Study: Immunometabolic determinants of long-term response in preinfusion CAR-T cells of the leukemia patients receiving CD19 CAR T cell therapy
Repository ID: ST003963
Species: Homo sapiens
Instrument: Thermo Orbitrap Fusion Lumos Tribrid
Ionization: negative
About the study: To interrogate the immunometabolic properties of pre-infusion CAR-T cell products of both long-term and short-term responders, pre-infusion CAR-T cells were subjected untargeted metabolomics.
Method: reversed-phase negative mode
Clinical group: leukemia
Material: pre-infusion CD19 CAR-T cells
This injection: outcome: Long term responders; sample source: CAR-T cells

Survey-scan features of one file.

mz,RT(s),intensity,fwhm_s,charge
231.9320,584,2.9e5,6,-
390.9836,584,5.4e4,6,-
743.0342,584,5.3e4,3,-
683.0332,584,5.2e4,8,-
202.1055,585,2.2e5,10,-
202.0411,585,2.1e5,11,-
216.8539,585,1.9e5,15,-
202.4718,585,1.6e5,13,-
194.9069,585,1.3e5,4,-
166.9939,585,1.3e5,113,-
187.9422,585,9.0e4,10,-
265.0106,585,7.3e4,98,-
178.2922,585,6.2e4,9,-
230.9892,585,6.1e4,5,-
277.0104,585,5.6e4,65,-
195.0451,585,5.2e4,13,-
543.0283,585,5.2e4,13,-
605.0052,585,5.1e4,5,-
331.0206,585,5.1e4,8,-
201.6862,585,3.3e5,7,-
230.9883,585,7.1e4,30,-
421.0296,585,6.1e4,17,-
310.9778,585,6.0e4,14,-
562.9955,585,5.7e4,9,-
665.0424,585,5.7e4,9,-
599.0146,585,5.2e4,15,-
236.9801,585,5.0e4,15,-
202.0517,590,1.6e5,3,-
184.9166,593,5.0e4,12,-
202.0455,594,1.2e5,4,-
202.0550,595,3.4e5,5,-
643.0412,596,7.3e4,7,-
539.0347,596,5.4e4,8,-
593.4103,597,2.5e5,3,1
804.5765,597,2.2e5,2,1
802.5613,597,1.8e5,2,1
828.5760,597,1.7e5,2,-
830.5912,597,1.2e5,2,-
826.5614,597,1.2e5,2,-
722.5141,597,9.3e4,2,-
711.0276,597,8.2e4,2,-
595.0223,597,7.6e4,3,-
748.5281,597,7.2e4,2,-
527.0346,597,7.1e4,12,-
637.0114,597,7.0e4,5,-
368.9798,597,6.6e4,23,-
202.9918,597,6.6e4,39,-
572.9983,597,6.6e4,2,-
571.0031,597,6.4e4,3,-
679.0223,597,6.2e4,11,-
423.0267,597,6.0e4,9,-
603.0094,597,5.8e4,3,-
581.0060,597,5.7e4,6,-
254.9875,597,5.7e4,25,-
285.0172,597,5.7e4,87,-
270.9816,597,5.5e4,58,-
543.0283,597,5.4e4,12,-
559.0020,597,5.4e4,4,-
715.0386,597,5.3e4,6,-
344.9808,597,5.3e4,43,-
180.9910,597,5.3e4,23,-
296.9804,597,5.3e4,20,-
461.0435,597,5.0e4,17,-
202.0518,600,1.4e5,4,-
101.9339,603,2.2e5,43,-
202.4715,605,3.1e5,6,-
201.3521,605,2.2e5,6,-
202.8094,605,1.9e5,7,-
423.0260,605,5.3e4,7,-
472.9870,605,5.2e4,11,-
201.0719,606,1.8e5,4,-
830.5929,606,6.0e4,20,-
369.0363,606,5.9e4,69,-
503.0345,606,5.0e4,6,-
134.8949,607,2.9e5,3,-
202.4756,608,3.2e5,3,-
202.1056,608,2.9e5,2,-
219.0056,608,7.0e4,10,-
571.0224,608,6.9e4,31,-
647.0530,608,6.8e4,6,-
178.2916,608,6.3e4,11,-
293.1798,608,6.2e4,19,-
499.0407,608,6.2e4,44,-
356.9802,608,5.9e4,7,-
547.0596,608,5.5e4,15,-
657.0590,608,5.5e4,4,-
477.0374,608,5.3e4,11,-
562.9955,608,5.1e4,5,-
581.0065,610,5.6e4,7,-
224.9985,610,5.0e4,17,-
114.9343,613,2.6e5,130,-
135.8950,613,1.5e5,5,-
118.9244,613,1.4e5,5,-
101.9339,614,3.1e5,10,-
145.9239,614,3.0e5,86,-
133.9239,614,1.7e5,67,-
118.9271,614,1.5e5,71,-
142.9293,614,1.3e5,49,-
128.9288,614,9.2e4,52,-
146.9221,614,7.9e4,56,-
130.9292,614,6.7e4,50,-
159.0076,614,5.9e4,43,-
429.1956,614,1.6e5,3,-
113.9264,614,1.4e5,29,-
102.9322,614,9.8e4,72,-
117.9192,614,8.3e4,70,-
202.1023,615,3.3e5,4,-
202.1055,615,3.1e5,3,-
808.3134,615,2.2e5,10,-
201.3521,615,1.6e5,4,-
573.0196,616,5.3e4,15,-
625.0504,616,5.1e4,8,-
201.6821,617,2.9e5,3,-
202.0510,617,2.5e5,10,-
625.0132,617,6.8e4,12,-
201.0003,617,5.5e4,27,-
254.9875,617,5.5e4,11,-
599.0362,617,5.4e4,18,-
603.0100,617,5.2e4,9,-
483.0275,617,5.1e4,28,-
733.0312,619,6.0e4,6,-
563.0347,620,7.9e4,28,-
645.0213,620,5.2e4,6,-
428.9810,620,5.1e4,24,-
805.5805,620,5.1e4,10,-
202.0518,623,2.8e5,6,-
599.0149,623,6.2e4,9,-
665.0429,623,6.1e4,15,-
210.9829,623,5.3e4,6,-
597.0562,623,5.3e4,15,-
433.0295,623,5.3e4,16,-
697.0476,623,5.2e4,6,-
515.0521,623,5.2e4,10,-
477.0375,623,5.2e4,16,-
319.0198,623,5.0e4,12,-
202.0358,623,1.2e5,2,-
216.8539,623,7.0e4,36,-
202.9917,623,5.7e4,52,-
657.0206,623,5.4e4,11,-
202.1055,625,2.8e5,4,-
202.1134,625,2.3e5,4,-
202.0485,625,2.2e5,2,-
178.2927,625,7.7e4,6,-
808.3133,628,1.7e5,9,-
116.9212,629,2.4e5,23,-
201.6839,631,3.4e5,8,-
591.0288,632,7.2e4,15,-
804.5772,633,7.7e4,19,-
609.0187,633,5.9e4,45,-
164.9971,633,5.4e4,93,-
725.0435,633,5.3e4,8,-
722.5152,633,5.3e4,6,-
221.0038,633,6.4e4,35,-
627.0302,633,6.1e4,4,-
649.0334,633,5.2e4,6,-
589.0328,633,5.1e4,17,-
202.0019,634,1.1e5,5,-
223.0201,634,8.1e4,98,-
201.6876,635,1.3e5,4,-
202.1221,635,8.8e4,5,-
353.0243,635,5.2e4,48,-
573.0381,636,5.4e4,10,-
808.3134,636,2.0e5,11,-
219.0055,636,6.4e4,25,-
441.2039,638,6.6e4,3,-
657.0203,639,7.1e4,10,-
116.9212,641,2.8e5,26,-
201.6863,641,2.3e5,5,-
202.0334,641,8.6e4,5,-
204.9883,641,8.4e4,32,-
593.0071,641,8.0e4,7,-
599.0153,641,7.2e4,7,-
224.9965,641,6.7e4,36,-
202.0518,642,2.1e5,6,-
471.0087,645,3.7e5,2,-
533.0060,645,3.6e5,2,-
537.0179,645,3.6e5,2,-
406.9958,645,3.3e5,2,-
500.9998,645,3.3e5,3,-
597.0188,645,3.1e5,2,-
523.0023,645,3.0e5,2,-
569.0239,645,3.0e5,2,-
466.9964,645,2.9e5,2,-
555.0083,645,2.9e5,2,-
503.0157,645,2.8e5,3,-
434.9900,645,2.8e5,2,-
481.0122,645,2.7e5,2,-
430.9956,645,2.7e5,2,-
499.0032,645,2.6e5,2,-
565.0122,645,2.6e5,3,-
490.9961,645,2.6e5,4,-
601.0304,645,2.5e5,2,-
456.9932,645,2.4e5,2,-
463.0024,645,2.4e5,2,-
488.9996,645,2.3e5,11,-
495.0087,645,2.3e5,2,-
587.0147,645,2.2e5,8,-
432.9927,645,2.2e5,4,-
464.9991,645,2.2e5,2,-
531.0096,645,2.2e5,3,-
